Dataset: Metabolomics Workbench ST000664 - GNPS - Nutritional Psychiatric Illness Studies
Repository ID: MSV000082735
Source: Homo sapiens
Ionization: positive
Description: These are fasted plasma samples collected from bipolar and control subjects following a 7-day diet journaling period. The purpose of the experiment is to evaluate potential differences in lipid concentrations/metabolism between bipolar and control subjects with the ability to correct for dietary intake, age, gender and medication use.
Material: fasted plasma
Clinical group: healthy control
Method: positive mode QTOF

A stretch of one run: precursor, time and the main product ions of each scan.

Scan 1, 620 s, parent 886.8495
|mass|Abund|
|---:|---:|
|587.5018|89|
|589.5165|100|
|599.5023|26|
|601.5172|87|
|603.5318|7|
|606.6165|4|
|851.7454|4|
|869.7569|33|

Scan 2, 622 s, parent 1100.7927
|mass|Abund|
|---:|---:|
|195.0360|59|
|196.0411|7|
|279.0899|4|
|822.7547|14|
|848.7563|5|
|853.7001|8|
|854.7183|23|
|862.7857|5|
|904.7631|6|
|905.7427|5|
|905.7747|7|
|906.7503|58|
|1047.7242|5|
|1100.7821|100|

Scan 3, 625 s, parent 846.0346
|mass|Abund|
|---:|---:|
|184.0730|42|
|369.3519|46|
|546.5645|20|
|547.4606|30|
|548.5698|35|
|549.4838|25|
|549.5007|63|
|573.4850|44|
|575.5030|83|
|787.5978|100|
|787.6339|24|
|787.6754|18|
|828.7930|31|
|828.8228|34|

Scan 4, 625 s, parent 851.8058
|mass|Abund|
|---:|---:|
|549.4880|8|
|550.4887|33|
|551.4949|59|
|552.4993|62|
|553.5082|38|
|554.5121|28|
|575.5053|10|
|576.5076|51|
|577.5104|100|
|578.5135|97|
|579.5234|31|
|580.5284|24|
|605.5422|13|
|606.5422|14|

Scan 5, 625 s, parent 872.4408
|mass|Abund|
|---:|---:|
|313.2742|6|
|551.5023|30|
|573.4888|32|
|575.5026|100|
|577.5146|36|
|599.5000|85|
|601.5192|26|
|603.5303|5|
|837.7310|5|
|855.7413|34|

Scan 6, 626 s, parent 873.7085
|mass|Abund|
|---:|---:|
|551.5027|14|
|552.5039|26|
|573.4851|19|
|574.4884|38|
|575.5004|57|
|576.5057|100|
|577.5216|23|
|578.5192|24|
|599.5024|40|
|600.5042|84|
|601.5189|20|
|602.5198|22|
|838.7376|8|
|856.7426|56|

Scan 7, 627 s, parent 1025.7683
|mass|Abund|
|---:|---:|
|116.9674|5|
|195.0351|100|
|1025.7697|81|

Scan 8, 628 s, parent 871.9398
|mass|Abund|
|---:|---:|
|184.0759|32|
|250.2546|27|
|572.4843|18|
|572.5457|18|
|572.5806|100|
|573.4869|19|
|574.5871|27|
|576.5085|34|
|598.5892|21|
|600.5065|18|
|601.5143|29|
|813.6665|32|
|854.7252|85|
|854.8324|43|

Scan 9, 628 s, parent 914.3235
|mass|Abund|
|---:|---:|
|608.8616|5|
|609.8671|48|
|610.8737|53|
|611.8796|41|
|612.8853|23|
|613.8911|10|
|895.8655|2|
|914.3259|100|

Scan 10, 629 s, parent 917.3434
|mass|Abund|
|---:|---:|
|611.8796|19|
|612.8834|100|
|613.8908|76|
|614.8957|12|
|917.3416|89|

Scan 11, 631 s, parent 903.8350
|mass|Abund|
|---:|---:|
|578.5220|4|
|601.5129|19|
|602.5200|60|
|603.5246|99|
|604.5296|100|
|605.5399|57|
|606.5424|43|
|629.5417|5|
|630.5447|6|
|868.7708|5|
|886.7828|36|

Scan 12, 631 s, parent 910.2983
|mass|Abund|
|---:|---:|
|602.5280|2|
|603.5288|4|
|604.5356|4|
|604.8331|2|
|605.5276|1|
|605.8403|12|
|606.8432|16|
|607.8489|17|
|608.8600|13|
|609.8652|12|
|610.8700|8|
|611.8789|5|
|612.8910|4|
|910.2994|100|

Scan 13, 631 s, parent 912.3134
|mass|Abund|
|---:|---:|
|591.5344|3|
|606.8470|2|
|607.8522|22|
|608.8604|27|
|609.8659|26|
|610.8726|17|
|611.8789|12|
|612.8864|8|
|613.8856|3|
|614.6231|1|
|894.8599|6|
|912.3130|100|

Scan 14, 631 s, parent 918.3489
|mass|Abund|
|---:|---:|
|612.8851|26|
|613.8893|100|
|614.8972|25|
|918.3478|86|

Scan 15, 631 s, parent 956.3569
|mass|Abund|
|---:|---:|
|59.0626|7|
|100.1132|1|
|575.5127|1|
|580.5319|1|
|601.5181|1|
|953.2900|1|
|956.3556|100|

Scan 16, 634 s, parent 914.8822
|mass|Abund|
|---:|---:|
|589.5182|9|
|601.5162|73|
|603.5333|13|
|610.8718|34|
|611.8766|33|
|612.8835|19|
|615.5329|100|
|617.5483|76|
|627.5335|9|
|629.5478|10|
|632.6304|12|
|634.6461|27|
|896.8687|30|
|897.7869|24|

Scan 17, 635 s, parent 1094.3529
|mass|Abund|
|---:|---:|
|116.9684|7|
|195.0351|100|
|196.0337|5|
|237.0830|16|
|551.5023|4|
|856.6962|6|
|998.7776|19|
|999.7694|8|
|1028.8127|7|
|1028.8485|15|
|1029.8170|6|
|1040.8749|4|
|1058.8658|7|
|1059.9031|4|

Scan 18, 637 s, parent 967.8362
|mass|Abund|
|---:|---:|
|59.0632|5|
|882.7610|21|
|885.7807|1|
|967.8373|100|

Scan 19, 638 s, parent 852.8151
|mass|Abund|
|---:|---:|
|551.5029|20|
|552.5063|55|
|553.5099|55|
|577.5176|24|
|578.5219|86|
|579.5255|100|

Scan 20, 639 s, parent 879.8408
|mass|Abund|
|---:|---:|
|577.5169|18|
|578.5221|62|
|579.5253|100|
|580.5283|79|
|603.5349|7|
|604.5379|33|
|605.5414|64|
|606.5446|56|
|862.7824|8|

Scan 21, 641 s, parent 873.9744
|mass|Abund|
|---:|---:|
|369.3531|43|
|573.4857|20|
|574.4989|19|
|574.5887|100|
|575.5037|42|
|576.5063|63|
|599.4960|17|
|600.5054|35|
|601.5204|24|
|602.5242|26|
|815.7081|19|
|856.7188|14|
|856.7531|30|
|856.8438|23|

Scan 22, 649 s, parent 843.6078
|mass|Abund|
|---:|---:|
|195.0364|100|
|785.5800|5|
|843.6198|22|

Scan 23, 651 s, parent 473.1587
|mass|Abund|
|---:|---:|
|116.9684|15|
|195.0363|75|
|237.0831|100|
|279.0934|10|
|473.1561|18|

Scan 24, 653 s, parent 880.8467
|mass|Abund|
|---:|---:|
|551.5029|5|
|577.5179|23|
|578.5217|77|
|579.5265|100|
|580.5373|71|
|581.5400|77|
|605.5492|20|
|606.5530|69|
|607.5568|91|

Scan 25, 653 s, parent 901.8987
|mass|Abund|
|---:|---:|
|252.2669|12|
|578.5131|5|
|599.4888|5|
|601.5193|31|
|602.5201|62|
|602.6212|100|
|603.5266|18|
|603.5523|6|
|604.5357|38|
|628.5312|6|
|883.7748|34|
|884.7809|17|
|884.8748|40|
|901.9106|6|

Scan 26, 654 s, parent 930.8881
|mass|Abund|
|---:|---:|
|601.5164|29|
|603.5314|63|
|605.5478|13|
|629.5468|24|
|631.5623|100|
|633.5782|34|
|657.5784|7|
|913.8177|13|

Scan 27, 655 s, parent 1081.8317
|mass|Abund|
|---:|---:|
|195.0367|78|
|1081.8315|100|

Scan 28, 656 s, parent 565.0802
|mass|Abund|
|---:|---:|
|195.0354|19|
|310.9977|5|
|329.0061|11|
|371.0535|100|
|565.0816|11|

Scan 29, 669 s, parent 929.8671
|mass|Abund|
|---:|---:|
|59.0624|37|
|578.5153|100|
|603.5419|12|
|604.5356|6|
|605.5338|12|
|629.5441|77|
|630.5512|18|
|630.5756|40|
|632.5638|25|
|632.6846|25|
|655.5958|6|
|735.5692|20|
|878.5963|7|
|912.6443|37|

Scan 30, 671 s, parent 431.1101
|mass|Abund|
|---:|---:|
|116.9681|15|
|195.0360|67|
|237.0834|100|
|431.1127|10|

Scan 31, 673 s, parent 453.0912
|mass|Abund|
|---:|---:|
|217.0191|39|
|259.0648|100|
|453.0927|24|

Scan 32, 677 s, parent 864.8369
|mass|Abund|
|---:|---:|
|563.5367|26|
|565.5538|75|
|577.5204|15|
|579.5379|4|
|591.5676|100|
|593.5758|6|
|605.5560|5|
|847.8055|11|
|864.8314|63|

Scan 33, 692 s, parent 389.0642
|mass|Abund|
|---:|---:|
|116.9682|26|
|195.0360|100|
|371.0529|19|
|389.0637|7|

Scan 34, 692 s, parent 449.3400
|mass|Abund|
|---:|---:|
|59.0632|96|
|195.0354|20|
|238.9964|6|
|253.0948|5|
|255.0934|5|
|449.3350|100|

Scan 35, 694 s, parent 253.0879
|mass|Abund|
|---:|---:|
|59.0633|44|
|116.9687|69|
|134.9787|6|
|195.0368|100|
|253.0906|14|

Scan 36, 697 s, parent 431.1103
|mass|Abund|
|---:|---:|
|116.9684|15|
|195.0359|66|
|237.0830|100|
|431.1112|10|

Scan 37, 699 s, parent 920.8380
|mass|Abund|
|---:|---:|
|369.3495|11|
|621.5980|4|
|623.5734|100|
|647.5745|25|
|835.6562|7|
|920.8406|94|

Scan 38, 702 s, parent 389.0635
|mass|Abund|
|---:|---:|
|116.9685|25|
|195.0365|100|
|371.0538|21|
|389.0652|7|

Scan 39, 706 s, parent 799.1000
|mass|Abund|
|---:|---:|
|217.0180|48|
|411.0469|100|
|605.0747|31|
|799.1014|18|

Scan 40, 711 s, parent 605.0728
|mass|Abund|
|---:|---:|
|217.0173|100|
|411.0461|89|
|605.0699|12|

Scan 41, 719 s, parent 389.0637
|mass|Abund|
|---:|---:|
|116.9683|26|
|195.0361|100|
|371.0529|21|
|389.0649|7|

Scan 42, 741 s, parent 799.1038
|mass|Abund|
|---:|---:|
|217.0178|55|
|411.0460|100|
|605.0737|32|
|799.1009|19|

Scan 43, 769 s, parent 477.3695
|mass|Abund|
|---:|---:|
|59.0624|55|
|195.0360|25|
|217.0201|16|
|226.9871|11|
|241.1060|9|
|263.0130|4|
|268.9987|5|
|269.0349|13|
|283.2311|7|
|314.9828|6|
|372.9942|6|
|417.0532|24|
|460.2844|23|
|477.3696|100|

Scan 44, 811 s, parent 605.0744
|mass|Abund|
|---:|---:|
|217.0174|100|
|411.0457|78|
|605.0719|10|

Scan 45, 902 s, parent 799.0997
|mass|Abund|
|---:|---:|
|217.0180|55|
|411.0463|100|
|605.0750|30|
|799.1017|18|

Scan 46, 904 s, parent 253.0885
|mass|Abund|
|---:|---:|
|59.0630|43|
|116.9684|69|
|134.9789|6|
|195.0363|100|
|253.0891|12|

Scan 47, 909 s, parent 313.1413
|mass|Abund|
|---:|---:|
|59.0634|5|
|91.0556|86|
|105.0297|14|
|149.0232|100|
|187.0318|6|
|205.0862|29|
|226.9855|15|
|269.0354|20|
|296.1930|7|
|313.1436|41|

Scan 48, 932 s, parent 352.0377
|mass|Abund|
|---:|---:|
|59.0626|5|
|146.8727|18|
|148.8882|24|
|195.0347|5|
|232.9824|100|
|250.9917|29|
|292.0179|7|
|293.0032|71|
|311.0149|21|
|352.0396|18|

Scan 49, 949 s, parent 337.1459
|mass|Abund|
|---:|---:|
|59.0627|29|
|195.0373|5|
|201.0449|24|
|277.0268|13|
|279.0927|100|
|337.1439|29|

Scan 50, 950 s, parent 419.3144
|mass|Abund|
|---:|---:|
|71.0870|17|
|85.1033|10|
|127.1489|14|
|149.0235|86|
|195.0381|15|
|238.9969|8|
|275.1617|13|
|293.1684|8|
|314.9867|43|
|315.0188|8|
|340.9459|9|
|358.9543|21|
|384.3112|18|
|419.3123|100|

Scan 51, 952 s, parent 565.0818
|mass|Abund|
|---:|---:|
|195.0360|26|
|310.9963|5|
|329.0062|13|
|371.0535|100|
|565.0793|11|

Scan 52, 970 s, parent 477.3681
|mass|Abund|
|---:|---:|
|59.0627|46|
|195.0331|13|
|217.0163|8|
|226.9853|7|
|241.1031|5|
|263.0181|7|
|269.0362|9|
|283.2238|9|
|314.9903|6|
|345.0994|7|
|416.9866|12|
|417.0514|20|
|460.2792|15|
|477.3712|100|

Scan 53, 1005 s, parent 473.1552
|mass|Abund|
|---:|---:|
|116.9685|13|
|195.0361|74|
|237.0828|100|
|279.0945|10|
|390.9734|5|
|473.1580|18|

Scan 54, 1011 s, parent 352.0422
|mass|Abund|
|---:|---:|
|59.0626|4|
|146.8728|20|
|148.8882|24|
|232.9831|100|
|250.9930|29|
|292.0194|10|
|293.0037|75|
|311.0156|19|
|352.0391|20|

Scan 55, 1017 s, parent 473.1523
|mass|Abund|
|---:|---:|
|116.9672|15|
|195.0355|77|
|237.0831|100|
|279.0926|14|
|390.9753|6|

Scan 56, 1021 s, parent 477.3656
|mass|Abund|
|---:|---:|
|59.0625|57|
|187.0323|5|
|195.0354|17|
|223.0219|7|
|226.9920|6|
|263.0189|5|
|269.0369|8|
|283.2255|5|
|314.9907|10|
|356.9604|5|
|416.9780|10|
|417.0547|9|
|460.2846|10|
|477.3679|100|

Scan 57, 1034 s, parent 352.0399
|mass|Abund|
|---:|---:|
|59.0622|4|
|146.8733|17|
|148.8894|23|
|232.9195|5|
|232.9837|100|
|233.9850|5|
|250.9939|27|
|266.9747|4|
|291.9600|7|
|292.0193|10|
|293.0041|77|
|311.0136|23|
|352.0438|23|

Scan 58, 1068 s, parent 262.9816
|mass|Abund|
|---:|---:|
|82.9990|7|
|98.9758|3|
|101.0084|14|
|104.9927|66|
|143.0187|9|
|143.0557|13|
|161.0661|3|
|162.0055|3|
|180.9761|9|
|203.0746|10|
|203.1109|8|
|204.9746|3|
|220.9701|6|
|262.9819|100|

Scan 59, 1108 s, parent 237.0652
|mass|Abund|
|---:|---:|
|88.9373|6|
|98.9760|48|
|114.9524|4|
|116.9681|100|
|134.9785|9|
|158.9965|28|
|159.0327|12|
|177.0068|4|
|195.0360|88|
|219.0537|5|

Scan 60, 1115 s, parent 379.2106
|mass|Abund|
|---:|---:|
|149.0229|10|
|154.9329|7|
|172.9434|9|
|196.9422|8|
|214.9541|100|
|216.9499|8|
|232.9639|12|
|256.9649|29|
|257.0012|12|
|258.9631|34|
|275.0113|10|
|276.9672|9|
|318.9550|7|
|319.0004|9|

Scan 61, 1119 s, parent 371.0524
|mass|Abund|
|---:|---:|
|59.0628|100|
|116.9685|33|
|129.0546|17|
|148.8915|11|
|195.0359|78|
|232.9825|88|
|250.9982|16|
|268.2617|15|
|274.8729|7|
|293.0059|76|
|310.8846|19|
|311.0062|27|
|353.0368|16|
|371.0567|97|
